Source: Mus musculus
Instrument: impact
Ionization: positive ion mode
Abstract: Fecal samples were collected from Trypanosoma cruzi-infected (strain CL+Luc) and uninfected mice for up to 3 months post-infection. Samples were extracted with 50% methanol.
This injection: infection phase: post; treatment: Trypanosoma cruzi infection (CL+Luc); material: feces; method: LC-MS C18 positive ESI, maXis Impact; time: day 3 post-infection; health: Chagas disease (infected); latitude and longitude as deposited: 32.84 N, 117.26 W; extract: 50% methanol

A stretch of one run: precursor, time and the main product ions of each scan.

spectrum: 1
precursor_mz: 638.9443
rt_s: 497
mz: [635.427, 612.419, 117.097, 117.062, 175.136, 389.215, 581.237, 637.424, 447.267, 389.255, 612.915, 621.384, 563.348, 157.110, 393.090, 635.740, 157.130, 505.310, 89.065, 635.931, 637.297, 115.082, 582.252, 186.131, 525.185, 233.180, 108.094, 331.181]
intensity: [100.0, 81.0, 55.5, 52.2, 49.2, 43.2, 42.5, 37.9, 36.8, 35.1, 34.5, 34.0, 33.4, 33.2, 31.9, 31.7, 28.9, 28.7, 28.3, 28.3, 27.0, 26.6, 26.4, 25.7, 25.5, 24.7, 19.8, 17.4]

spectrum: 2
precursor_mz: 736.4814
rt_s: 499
mz: [736.480, 117.097, 175.137, 447.295, 233.178, 103.047, 186.129, 389.254, 579.342, 405.214, 157.111, 463.255, 99.087, 331.210, 313.201, 505.334, 157.125, 637.386, 133.091, 87.052, 696.430, 521.295, 347.169, 707.483, 695.425, 638.385, 291.222, 131.076]
intensity: [100.0, 5.9, 5.6, 4.1, 3.8, 3.1, 3.1, 3.0, 2.4, 2.3, 2.2, 2.1, 2.1, 2.0, 2.0, 1.8, 1.7, 1.7, 1.7, 1.6, 1.6, 1.5, 1.5, 1.5, 1.5, 1.4, 1.2, 1.2]

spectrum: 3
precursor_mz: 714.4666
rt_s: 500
mz: [714.466, 175.138, 117.097, 447.296, 709.432, 103.045, 389.255, 419.228, 313.202, 477.265, 361.184, 535.310, 157.127, 233.179, 651.396, 505.331, 186.128, 205.111, 115.082, 710.453, 306.286, 331.210, 593.358, 99.087, 563.374, 371.240, 147.070, 594.351]
intensity: [100.0, 6.1, 5.9, 3.7, 3.5, 2.7, 2.4, 2.3, 2.3, 2.1, 2.1, 2.0, 1.9, 1.9, 1.9, 1.8, 1.8, 1.7, 1.7, 1.6, 1.5, 1.4, 1.4, 1.4, 1.2, 1.1, 1.0, 1.0]

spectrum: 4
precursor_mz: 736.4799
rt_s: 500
mz: [736.478, 117.096, 175.139, 447.298, 233.178, 186.128, 389.254, 695.421, 157.125, 405.209, 521.297, 313.201, 115.082, 637.374, 505.340, 347.169, 331.215, 580.340, 463.253, 131.075, 99.087, 579.333, 563.379, 707.984, 371.239, 215.152, 87.053, 503.320]
intensity: [100.0, 8.3, 4.6, 4.3, 4.1, 3.1, 3.1, 3.0, 3.0, 2.8, 2.5, 2.2, 2.2, 2.1, 2.0, 1.9, 1.8, 1.8, 1.6, 1.5, 1.4, 1.4, 1.4, 1.4, 1.3, 1.3, 1.2, 1.2]

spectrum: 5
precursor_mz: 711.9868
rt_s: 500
mz: [117.097, 175.136, 709.431, 233.179, 157.126, 708.471, 361.183, 535.307, 593.354, 651.393, 419.228, 147.070, 157.113, 186.123, 99.086, 505.340, 108.093, 115.082, 389.253, 103.045, 477.272, 652.402, 685.964, 306.282, 205.111, 371.244, 313.201, 563.380]
intensity: [100.0, 44.1, 40.3, 39.6, 31.3, 30.2, 29.5, 29.0, 26.7, 24.6, 23.8, 22.1, 22.1, 22.0, 21.4, 20.4, 20.0, 20.0, 20.0, 19.3, 18.7, 16.8, 15.6, 14.1, 13.6, 13.5, 12.7, 12.6]

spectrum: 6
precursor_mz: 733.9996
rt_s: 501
mz: [117.098, 730.490, 175.138, 730.998, 389.256, 637.378, 233.177, 447.293, 157.107, 405.211, 186.130, 331.211, 99.088, 215.151, 695.422, 729.992, 87.051, 157.126, 638.383, 731.500, 313.201, 463.252, 505.334, 255.160, 579.339, 563.382, 191.097, 521.288]
intensity: [100.0, 92.5, 72.0, 54.2, 34.3, 30.3, 29.1, 28.9, 28.8, 27.6, 26.4, 24.6, 24.5, 22.6, 22.4, 21.7, 21.4, 21.3, 19.6, 18.7, 18.0, 17.9, 17.4, 16.9, 16.7, 16.4, 15.8, 15.1]

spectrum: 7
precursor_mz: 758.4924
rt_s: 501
mz: [758.491, 117.097, 175.139, 389.256, 233.179, 623.367, 739.441, 681.408, 115.081, 505.333, 565.319, 215.149, 447.292, 99.088, 103.046, 186.130, 157.125, 313.197, 391.193, 133.093, 467.308, 331.211, 621.416, 679.457, 563.378, 756.513, 97.071, 158.082]
intensity: [100.0, 10.7, 7.0, 5.6, 5.5, 3.3, 3.2, 3.2, 2.8, 2.8, 2.8, 2.7, 2.6, 2.6, 2.6, 2.4, 2.4, 2.3, 2.3, 2.3, 2.3, 2.1, 2.1, 2.0, 2.0, 1.8, 1.8, 1.8]

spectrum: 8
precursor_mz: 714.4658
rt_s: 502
mz: [714.466, 117.097, 175.138, 233.179, 709.440, 389.255, 593.351, 651.389, 477.271, 313.203, 419.229, 331.213, 535.310, 447.291, 505.342, 157.127, 103.046, 157.110, 710.429, 371.244, 115.082, 186.129, 685.454, 172.098, 361.188, 652.396, 87.053, 420.228]
intensity: [100.0, 6.2, 4.3, 3.1, 2.6, 2.5, 2.5, 2.5, 2.5, 2.2, 2.0, 1.9, 1.8, 1.7, 1.7, 1.7, 1.7, 1.6, 1.5, 1.5, 1.3, 1.2, 1.1, 1.1, 1.1, 1.0, 1.0, 0.9]

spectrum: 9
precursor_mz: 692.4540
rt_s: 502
mz: [692.453, 117.096, 433.247, 233.179, 175.137, 663.454, 607.370, 389.254, 331.214, 549.332, 491.283, 157.109, 103.047, 115.082, 375.199, 157.127, 665.412, 447.299, 689.435, 87.052, 313.202, 186.131, 505.334, 371.238, 161.090, 81.039, 550.328, 666.409]
intensity: [100.0, 4.5, 3.4, 3.1, 2.6, 2.2, 2.1, 2.0, 1.9, 1.9, 1.7, 1.7, 1.5, 1.4, 1.4, 1.4, 1.3, 1.2, 1.2, 1.2, 1.2, 1.1, 1.1, 1.1, 1.0, 1.0, 0.9, 0.9]

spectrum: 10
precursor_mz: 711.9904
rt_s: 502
mz: [117.096, 175.139, 708.483, 709.443, 233.180, 157.110, 708.800, 593.354, 651.397, 389.249, 709.125, 708.979, 419.225, 505.336, 535.317, 477.275, 103.046, 186.128, 115.082, 447.296, 205.115, 710.437, 685.964, 99.088, 87.051, 172.096, 503.317, 291.222]
intensity: [100.0, 75.0, 57.3, 41.5, 34.5, 32.2, 30.9, 30.2, 28.4, 28.1, 24.4, 24.0, 23.8, 23.4, 22.4, 21.7, 20.2, 19.1, 19.0, 18.5, 17.4, 15.6, 15.4, 14.6, 13.0, 12.7, 12.1, 11.0]

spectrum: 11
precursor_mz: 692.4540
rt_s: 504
mz: [692.453, 117.098, 491.282, 447.298, 175.139, 607.368, 433.240, 157.109, 665.415, 549.323, 331.209, 375.202, 505.338, 389.253, 115.082, 99.087, 186.129, 663.954, 663.459, 118.098, 103.044, 313.200, 492.286, 177.118, 233.180, 161.085, 608.371, 689.442]
intensity: [100.0, 8.0, 3.4, 3.3, 3.2, 3.0, 2.9, 2.9, 2.3, 2.1, 2.1, 2.0, 1.9, 1.9, 1.8, 1.8, 1.7, 1.6, 1.6, 1.5, 1.3, 1.3, 1.2, 1.2, 1.2, 1.2, 1.2, 1.2]

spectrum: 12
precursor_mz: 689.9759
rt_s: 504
mz: [117.098, 175.138, 607.370, 375.206, 491.281, 233.179, 389.255, 133.093, 549.335, 686.971, 686.467, 665.412, 663.449, 157.129, 433.246, 505.346, 447.291, 103.046, 99.087, 186.130, 313.199, 434.254, 563.387, 157.107, 663.953, 666.419, 317.159, 621.418]
intensity: [100.0, 73.1, 56.2, 55.4, 53.8, 49.8, 48.9, 42.8, 42.6, 42.6, 39.4, 39.2, 38.8, 37.4, 36.5, 28.0, 27.9, 27.4, 26.7, 26.7, 26.6, 25.6, 24.4, 23.6, 22.1, 21.5, 21.1, 19.7]

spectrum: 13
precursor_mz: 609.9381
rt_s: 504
mz: [369.355, 447.296, 117.096, 389.255, 505.338, 606.381, 175.140, 606.722, 370.356, 313.203, 157.128, 233.180, 331.217, 563.384, 285.262, 99.087, 583.334, 607.403, 95.092, 87.051, 448.269, 255.162, 137.137, 108.093, 503.321, 445.278, 133.093, 519.329]
intensity: [100.0, 69.7, 51.9, 45.0, 42.5, 36.4, 34.9, 32.2, 31.2, 30.5, 30.4, 25.1, 25.0, 22.5, 22.1, 20.7, 20.2, 20.2, 19.4, 17.6, 16.1, 16.0, 15.7, 15.6, 14.5, 14.3, 13.9, 13.5]

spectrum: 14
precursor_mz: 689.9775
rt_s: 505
mz: [686.470, 175.138, 117.096, 686.969, 433.247, 665.409, 447.295, 491.280, 687.467, 233.178, 549.326, 313.204, 133.091, 389.248, 99.088, 103.047, 666.406, 607.373, 630.087, 663.947, 115.083, 375.208, 608.374, 663.452, 101.101, 186.129, 87.051, 157.109]
intensity: [100.0, 60.8, 60.0, 57.4, 44.7, 38.2, 35.4, 35.0, 33.4, 32.8, 31.0, 27.7, 27.4, 27.3, 26.5, 26.0, 23.5, 22.3, 22.3, 22.1, 20.8, 20.8, 20.7, 20.2, 20.1, 20.1, 19.1, 18.5]

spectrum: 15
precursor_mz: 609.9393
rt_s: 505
mz: [369.354, 370.358, 117.097, 447.292, 606.725, 389.253, 233.182, 505.339, 205.200, 313.205, 157.109, 186.129, 257.231, 175.138, 331.213, 243.217, 563.376, 99.087, 606.397, 109.109, 506.345, 133.094, 203.187, 371.243, 95.093, 179.186, 390.262, 291.221]
intensity: [100.0, 35.3, 34.7, 32.7, 27.7, 26.0, 25.5, 20.8, 18.6, 16.2, 16.2, 16.1, 14.5, 13.4, 13.4, 13.2, 13.0, 12.8, 12.7, 12.4, 12.3, 11.9, 11.1, 10.9, 10.8, 10.4, 10.3, 9.9]

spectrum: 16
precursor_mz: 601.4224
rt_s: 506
mz: [389.256, 117.098, 505.335, 447.294, 175.136, 597.348, 313.203, 563.378, 331.212, 371.241, 598.700, 481.273, 455.283, 177.118, 599.699, 506.334, 539.308, 599.383, 133.094, 233.180, 545.376, 368.214, 291.233, 108.094, 115.081, 503.331]
intensity: [100.0, 90.1, 78.4, 72.1, 68.0, 55.9, 54.2, 44.3, 43.1, 41.5, 33.0, 30.6, 30.2, 29.4, 25.7, 25.5, 25.1, 23.7, 23.1, 23.1, 21.1, 21.0, 20.8, 19.4, 18.8, 18.0]

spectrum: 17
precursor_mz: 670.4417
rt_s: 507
mz: [670.442, 117.096, 175.138, 186.130, 641.435, 447.262, 505.300, 233.180, 389.223, 389.248, 563.341, 641.943, 99.086, 157.110, 117.063, 81.038, 642.436, 668.415, 133.090, 313.202, 177.121, 87.050, 448.263, 621.421, 115.082, 255.160, 429.279, 621.384]
intensity: [100.0, 4.7, 3.8, 3.4, 3.2, 2.7, 2.6, 2.6, 2.6, 2.6, 2.5, 1.9, 1.8, 1.7, 1.5, 1.2, 1.2, 1.2, 1.1, 1.1, 1.0, 1.0, 1.0, 0.9, 0.9, 0.9, 0.9, 0.9]

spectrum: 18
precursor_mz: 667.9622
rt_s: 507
mz: [665.099, 664.763, 665.432, 117.098, 641.944, 665.771, 641.435, 389.216, 175.140, 233.178, 664.453, 447.255, 447.296, 331.213, 115.081, 255.159, 389.256, 505.304, 563.368, 642.445, 621.385, 117.060, 313.204, 186.130, 81.039, 664.960, 99.087, 331.177]
intensity: [100.0, 65.6, 44.3, 31.4, 26.2, 22.6, 19.7, 18.5, 17.6, 16.6, 15.4, 13.7, 13.6, 13.5, 12.7, 12.3, 12.0, 11.7, 11.1, 10.8, 10.1, 10.0, 10.0, 9.5, 8.4, 8.1, 7.5, 7.2]

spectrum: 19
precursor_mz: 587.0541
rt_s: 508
mz: [587.051, 117.097, 447.294, 505.337, 389.251, 175.138, 553.323, 585.383, 584.374, 491.311, 331.215, 89.068, 371.250, 313.203, 495.274, 462.293, 375.231, 520.823, 157.128, 133.092, 563.383, 506.337, 585.428, 520.323, 233.175, 437.241, 578.379]
intensity: [100.0, 14.1, 12.1, 10.9, 9.5, 8.4, 7.9, 7.4, 6.4, 6.0, 5.6, 5.4, 5.4, 5.2, 5.0, 4.8, 4.5, 4.1, 3.7, 3.5, 3.5, 3.5, 3.5, 3.4, 3.3, 3.3, 3.1]

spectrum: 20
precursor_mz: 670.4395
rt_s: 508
mz: [670.441, 117.098, 175.138, 641.436, 389.253, 505.303, 389.218, 641.943, 447.259, 621.383, 117.061, 157.128, 447.297, 233.178, 99.088, 563.346, 157.110, 313.204, 331.212, 642.435, 545.367, 610.415, 371.246, 448.263, 390.256, 255.159, 186.129, 622.387]
intensity: [100.0, 4.6, 3.8, 3.7, 3.3, 3.2, 3.1, 2.8, 2.7, 2.6, 2.3, 2.1, 2.0, 2.0, 1.9, 1.8, 1.8, 1.7, 1.5, 1.5, 1.4, 1.3, 1.3, 1.1, 1.1, 1.0, 1.0, 0.9]

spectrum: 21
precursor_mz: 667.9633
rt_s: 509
mz: [665.101, 664.766, 665.435, 117.098, 664.449, 175.138, 641.437, 389.252, 665.773, 389.222, 447.259, 505.308, 233.178, 447.292, 666.099, 641.941, 563.345, 664.954, 117.062, 157.109, 157.128, 186.130, 331.192, 610.410, 177.120, 81.039, 448.261, 621.386]
intensity: [100.0, 85.2, 61.2, 50.3, 34.5, 30.6, 25.6, 23.9, 19.9, 15.8, 15.5, 15.1, 14.6, 13.7, 13.5, 13.1, 12.5, 12.1, 11.7, 10.4, 10.0, 9.8, 9.5, 8.9, 8.9, 8.6, 8.6, 8.6]

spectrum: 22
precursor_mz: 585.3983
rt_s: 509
mz: [117.097, 553.326, 389.252, 495.276, 175.138, 133.092, 331.207, 505.332, 447.297, 313.195, 99.087, 89.067, 583.390, 563.379, 582.391, 437.242, 448.282, 188.105, 371.245, 375.232, 87.048, 462.274, 462.792]
intensity: [100.0, 87.7, 78.2, 66.2, 62.3, 60.5, 57.4, 53.2, 49.3, 48.6, 46.5, 43.0, 39.4, 38.7, 38.0, 36.6, 34.5, 34.2, 33.1, 33.1, 31.3, 31.0, 28.2]

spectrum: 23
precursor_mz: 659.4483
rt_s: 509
mz: [117.097, 175.139, 447.251, 115.082, 656.444, 313.204, 133.089, 389.217, 233.180, 505.330, 655.924, 563.353, 505.293, 621.385, 177.121, 659.440, 99.089, 157.127, 89.066, 595.373, 175.120, 331.184, 622.388, 176.136, 657.456, 579.366, 117.063, 197.118]
intensity: [100.0, 69.2, 64.7, 63.9, 62.0, 58.8, 55.9, 54.5, 49.5, 43.8, 40.4, 38.5, 37.7, 37.4, 35.3, 32.6, 28.9, 28.6, 28.3, 28.3, 27.8, 27.8, 27.8, 25.1, 23.5, 23.3, 22.2, 22.2]

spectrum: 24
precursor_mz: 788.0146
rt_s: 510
mz: [788.016, 117.096, 389.252, 175.138, 186.129, 99.086, 157.108, 739.445, 507.278, 505.329, 233.180, 447.293, 681.405, 313.203, 157.126, 449.234, 371.242, 623.357, 103.046, 331.211, 391.197, 115.082, 424.273, 159.142, 333.156, 133.090, 215.152, 563.381]
intensity: [100.0, 10.3, 6.1, 5.4, 4.9, 4.9, 4.3, 3.6, 3.4, 3.2, 3.1, 3.0, 3.0, 3.0, 3.0, 3.0, 2.9, 2.9, 2.6, 2.5, 2.4, 2.3, 2.2, 2.0, 2.0, 2.0, 1.9, 1.9]

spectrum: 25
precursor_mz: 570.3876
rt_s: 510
mz: [117.096, 331.212, 389.254, 133.093, 447.290, 313.202, 175.139, 567.349, 505.335, 509.295, 567.871, 89.068, 568.343, 255.162, 393.213, 451.257, 440.272, 567.034, 144.083, 487.319, 545.368, 382.227, 567.278, 460.819, 233.176, 371.232, 429.295]
intensity: [100.0, 68.8, 67.4, 58.8, 54.1, 53.6, 44.1, 38.0, 35.1, 34.4, 33.0, 32.1, 31.2, 30.1, 27.6, 24.9, 23.8, 23.5, 22.2, 22.2, 21.7, 21.0, 20.8, 20.1, 19.0, 17.9, 17.4]

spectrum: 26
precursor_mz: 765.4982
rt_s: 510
mz: [765.500, 117.097, 175.139, 447.293, 233.179, 186.130, 389.256, 753.463, 157.128, 505.340, 637.379, 695.419, 157.110, 313.202, 579.336, 115.081, 99.088, 215.150, 463.255, 563.378, 108.092, 331.213, 87.050, 621.421, 177.122, 405.212, 371.247, 163.103]
intensity: [100.0, 6.8, 5.2, 4.7, 4.1, 4.1, 3.9, 3.9, 3.0, 3.0, 2.9, 2.9, 2.2, 2.2, 2.2, 2.0, 2.0, 1.9, 1.8, 1.7, 1.7, 1.7, 1.7, 1.5, 1.5, 1.5, 1.5, 1.4]

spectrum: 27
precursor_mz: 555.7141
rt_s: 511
mz: [223.068, 355.072, 299.066, 225.047, 285.012, 371.104, 117.098, 447.294, 356.076, 357.071, 286.015, 373.089, 389.245, 313.201, 300.069, 301.066, 523.311, 331.210, 553.349, 281.051, 267.003, 226.045, 133.092, 485.368, 349.192, 167.061, 545.365, 177.115]
intensity: [100.0, 90.5, 85.9, 71.4, 46.7, 32.4, 30.2, 28.1, 21.7, 21.2, 18.0, 16.6, 16.6, 16.0, 15.2, 15.2, 14.4, 13.9, 13.6, 13.1, 12.6, 12.5, 11.3, 10.9, 10.7, 10.3, 10.2, 10.1]

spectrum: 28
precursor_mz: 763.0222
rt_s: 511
mz: [117.097, 175.139, 759.507, 233.180, 103.046, 637.382, 389.255, 157.110, 186.129, 157.124, 447.300, 579.337, 505.336, 115.081, 695.423, 753.468, 760.012, 463.255, 405.214, 87.055, 347.168, 99.088, 759.013, 331.210, 521.297, 249.135, 313.205, 215.150]
intensity: [100.0, 87.2, 58.5, 39.8, 37.9, 36.6, 36.4, 35.4, 34.8, 33.4, 32.3, 32.3, 32.0, 31.7, 31.0, 30.3, 30.3, 29.0, 26.3, 25.5, 25.5, 23.3, 22.0, 21.4, 20.2, 18.9, 17.7, 17.5]

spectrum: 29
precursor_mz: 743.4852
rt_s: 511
mz: [743.487, 117.097, 175.138, 389.253, 447.291, 313.202, 505.336, 186.128, 99.087, 331.214, 103.045, 593.348, 233.177, 709.434, 361.184, 371.243, 419.229, 535.315, 157.110, 651.393, 215.150, 81.038, 147.071, 87.051, 157.125, 563.373, 710.441, 477.273]
intensity: [100.0, 8.9, 4.5, 3.7, 3.5, 3.3, 3.1, 2.6, 2.6, 2.5, 2.5, 2.3, 2.3, 2.3, 2.3, 2.1, 2.1, 1.9, 1.9, 1.8, 1.8, 1.8, 1.7, 1.7, 1.6, 1.4, 1.4, 1.4]

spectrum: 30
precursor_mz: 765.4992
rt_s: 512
mz: [765.499, 117.097, 175.138, 233.177, 157.127, 389.253, 753.464, 695.421, 447.299, 637.374, 405.208, 505.332, 157.110, 186.125, 579.335, 331.212, 103.046, 521.294, 133.091, 99.086, 313.201, 244.169, 463.250, 448.301, 371.241, 176.140, 621.419, 347.166]
intensity: [100.0, 8.3, 7.3, 4.4, 4.3, 3.7, 3.6, 3.4, 3.1, 3.1, 2.8, 2.8, 2.7, 2.7, 2.3, 2.3, 2.1, 2.0, 2.0, 1.9, 1.8, 1.8, 1.6, 1.5, 1.4, 1.3, 1.3, 1.3]
